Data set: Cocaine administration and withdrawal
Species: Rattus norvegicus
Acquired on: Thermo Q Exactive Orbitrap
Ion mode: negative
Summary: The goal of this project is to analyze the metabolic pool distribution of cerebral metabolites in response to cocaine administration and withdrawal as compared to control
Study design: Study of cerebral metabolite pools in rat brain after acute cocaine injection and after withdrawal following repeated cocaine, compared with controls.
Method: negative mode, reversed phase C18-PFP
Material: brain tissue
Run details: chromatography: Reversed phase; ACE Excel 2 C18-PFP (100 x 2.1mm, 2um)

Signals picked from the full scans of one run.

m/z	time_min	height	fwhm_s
380.9	5.22	4.8e4	2
297.2	5.23	8.8e5	2
498.9	5.23	1.4e5	3
286.3	5.23	9.8e4	2
271.0	5.23	6.9e4	4
249.2	5.24	1.7e7	2
474.7	5.24	2.3e5	1
294.9	5.24	2.2e5	2
237.2	5.24	1.1e5	3
273.1	5.24	1.1e5	1
499.9	5.24	9.9e4	2
498.1	5.24	6.4e4	3
286.1	5.24	6.2e4	3
501.1	5.24	5.8e4	2
438.6	5.24	5.4e4	2
213.2	5.24	2.2e7	2
299.3	5.24	1.3e6	2
462.8	5.24	2.3e5	2
258.9	5.24	1.4e5	2
591.5	5.24	8.6e4	1
385.0	5.25	5.6e4	2
875.3	5.26	6.2e4	4
275.2	5.27	4.0e6	1
233.2	5.27	7.2e4	2
311.2	5.28	7.8e5	2
263.2	5.28	9.1e4	3
394.9	5.28	7.4e4	2
399.9	5.28	6.3e4	4
287.1	5.28	6.0e4	2
951.4	5.28	5.1e4	3
251.2	5.28	8.1e6	2
239.2	5.28	2.1e6	2
281.3	5.28	6.8e5	3
951.1	5.28	6.0e4	2
929.4	5.28	5.9e4	3
542.2	5.28	5.2e4	2
617.3	5.29	1.2e6	1
398.2	5.29	1.5e5	3
291.3	5.29	1.3e5	2
518.3	5.29	1.3e5	1
661.0	5.29	6.2e4	2
904.7	5.29	5.5e4	2
284.7	5.29	5.4e4	2
254.4	5.30	6.5e6	1
593.3	5.30	1.2e6	1
399.0	5.30	2.6e5	4
354.9	5.30	2.0e5	3
502.7	5.30	6.3e4	3
483.3	5.30	7.9e4	2
227.2	5.31	1.8e7	2
494.2	5.31	2.5e5	2
481.9	5.31	2.0e5	3
273.0	5.31	1.9e5	1
552.8	5.31	1.0e5	3
657.2	5.31	8.3e4	3
646.5	5.31	5.6e4	2
636.1	5.31	5.6e4	2
301.2	5.31	4.6e7	1
602.8	5.31	5.0e6	1
578.7	5.31	3.7e6	1
569.3	5.31	1.6e6	1
504.9	5.31	7.6e5	1
528.8	5.31	4.3e5	2
632.9	5.31	2.0e5	1
346.3	5.31	1.4e5	4
656.4	5.31	1.3e5	4
527.6	5.31	1.1e5	3
385.0	5.31	9.8e4	1
893.0	5.31	7.2e4	1
939.6	5.31	6.7e4	3
347.7	5.31	5.5e4	2
559.5	5.31	5.3e4	4
277.3	5.32	3.4e7	2
555.0	5.32	3.0e6	1
322.8	5.32	3.2e5	2
553.6	5.32	2.5e5	2
705.3	5.32	7.2e4	2
325.2	5.32	1.1e6	2
265.3	5.32	4.4e5	2
529.9	5.32	3.8e5	2
481.1	5.32	1.8e5	1
533.4	5.32	5.6e4	3
324.2	5.33	1.2e5	3
285.8	5.33	7.3e4	2
365.3	5.33	5.8e4	6
712.6	5.33	4.9e4	2
253.2	5.34	1.2e8	2
506.9	5.34	2.5e7	2
506.1	5.34	4.1e6	2
619.3	5.34	3.6e6	2
298.9	5.34	1.2e6	2
921.0	5.34	1.8e5	2
293.3	5.34	1.8e5	2
685.4	5.34	1.7e5	2
585.1	5.34	1.3e5	2
337.1	5.34	1.0e5	2
684.3	5.34	9.0e4	2
946.4	5.34	7.7e4	1
299.1	5.35	7.2e5	3
520.3	5.35	3.6e5	3
494.2	5.35	3.5e5	3
271.3	5.35	5.5e4	4
595.3	5.35	4.0e6	2
495.0	5.35	1.8e6	2
241.3	5.36	8.4e6	2
556.7	5.36	8.3e5	2
315.3	5.36	1.5e5	1
545.0	5.36	1.1e5	2
287.0	5.36	1.0e5	2
871.4	5.36	5.8e4	3
327.2	5.36	8.0e6	2
532.4	5.36	4.3e5	2
533.1	5.36	3.7e5	3
655.9	5.36	1.4e5	2
630.8	5.37	8.9e5	1
653.3	5.37	1.5e5	2
645.5	5.37	8.8e4	2
544.3	5.37	8.2e4	2
363.3	5.37	5.8e4	2
392.4	5.37	5.7e4	3
279.2	5.38	8.8e7	2
303.3	5.38	5.0e7	2
606.9	5.38	4.6e6	2
558.1	5.38	3.6e6	2
582.1	5.38	2.2e6	2
583.8	5.38	2.1e6	2
339.2	5.38	1.7e6	2
605.8	5.38	8.4e5	2
481.4	5.38	7.1e5	2
634.9	5.38	5.3e5	2
482.5	5.38	4.2e5	3
349.0	5.38	2.2e5	2
857.6	5.38	1.5e5	2
786.0	5.38	1.2e5	2
662.3	5.38	1.2e5	2
897.3	5.38	9.8e4	2
760.7	5.38	9.5e4	2
625.0	5.38	7.4e4	2
517.2	5.38	6.5e4	2
712.8	5.38	6.0e4	2
688.1	5.38	5.9e4	3
725.2	5.38	5.1e4	2
558.9	5.38	1.2e7	2
324.9	5.38	8.1e5	2
638.4	5.38	5.1e5	2
348.5	5.38	1.4e5	2
612.7	5.38	1.3e5	2
635.6	5.38	1.1e5	2
570.0	5.38	7.1e4	2
625.3	5.38	6.4e4	3
946.1	5.38	4.7e4	2
621.3	5.39	3.3e5	2
571.1	5.39	3.1e5	4
291.4	5.39	1.9e5	3
623.5	5.39	7.2e4	2
267.3	5.40	1.2e7	2
546.9	5.40	1.8e6	1
608.9	5.40	1.7e6	1
632.8	5.40	3.3e5	2
597.6	5.40	3.3e5	1
571.4	5.40	3.0e5	2
313.1	5.40	1.1e5	3
496.3	5.40	1.1e5	4
377.0	5.40	7.2e4	3
875.5	5.40	5.2e4	7
973.3	5.40	4.9e4	3
329.3	5.40	4.4e7	1
658.8	5.40	2.8e6	1
374.8	5.40	2.2e5	1
345.4	5.40	1.8e5	2
681.5	5.40	1.3e5	2
375.7	5.40	1.1e5	1
584.9	5.41	8.2e5	2
534.8	5.41	8.2e5	2
286.5	5.41	1.9e5	2
483.4	5.41	1.5e5	2
583.3	5.41	1.5e5	2
634.2	5.41	1.4e5	3
537.0	5.41	1.2e5	2
317.3	5.41	6.1e4	2
221.3	5.41	1.6e5	2
445.5	5.41	9.0e4	4
560.9	5.42	3.2e6	2
522.2	5.42	2.9e6	2
301.1	5.42	1.2e6	3
341.3	5.42	1.9e5	2
544.3	5.42	1.9e5	2
368.0	5.42	1.4e5	2
636.2	5.42	8.4e4	3
381.4	5.42	7.4e4	4
288.2	5.42	7.2e4	2
255.2	5.43	1.1e8	2
510.9	5.43	3.7e7	2
305.3	5.43	1.8e7	2
560.2	5.43	2.7e6	3
597.3	5.43	2.0e6	1
610.8	5.43	1.7e6	2
634.6	5.43	2.1e5	3
638.1	5.43	1.7e5	3
858.2	5.43	1.6e5	3
